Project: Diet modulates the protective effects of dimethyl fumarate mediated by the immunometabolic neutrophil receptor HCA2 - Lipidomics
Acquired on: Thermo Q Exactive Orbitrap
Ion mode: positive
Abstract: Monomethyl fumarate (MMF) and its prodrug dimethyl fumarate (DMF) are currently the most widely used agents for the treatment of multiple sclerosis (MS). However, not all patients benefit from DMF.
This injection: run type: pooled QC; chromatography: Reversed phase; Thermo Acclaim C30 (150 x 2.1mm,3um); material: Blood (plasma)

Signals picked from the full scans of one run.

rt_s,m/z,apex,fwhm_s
508,2014.8991,1.3e6,14
508,666.4831,1.3e6,19
508,2019.8856,1.3e6,16
508,1668.6056,9.3e5,10
508,594.4854,9.2e5,14
511,1535.1553,9.4e6,14
511,776.5778,9.2e6,16
511,1999.4057,2.5e6,14
511,1647.6193,2.5e6,17
511,716.5548,2.5e6,19
511,1988.9060,2.4e6,14
511,1702.0968,1.5e6,19
511,1611.6170,1.1e6,19
515,1664.1599,1.1e7,23
515,802.5944,4.8e6,23
515,1557.1320,4.1e6,13
515,1534.0773,3.5e6,23
515,1596.1239,3.1e6,20
515,1598.1195,2.2e6,26
515,1559.1369,2.1e6,16
515,1649.1296,1.6e6,19
515,1653.0924,9.8e5,22
518,728.5195,9.4e6,13
518,599.5024,7.7e6,16
518,1631.1118,1.7e6,13
518,1245.8455,1.4e6,19
521,737.6401,9.9e6,12
521,1560.0924,7.2e6,9
521,1400.8249,2.4e6,12
521,742.5710,1.2e6,12
524,625.5177,6.4e6,20
524,841.5690,2.8e6,13
524,797.5873,2.3e6,20
524,826.5951,2.1e6,40
527,1536.0946,1.1e7,14
527,1488.0940,7.5e6,14
527,2344.1649,6.2e6,11
527,1520.2078,6.0e6,10
527,1195.3287,3.9e6,18
527,872.5363,2.3e6,18
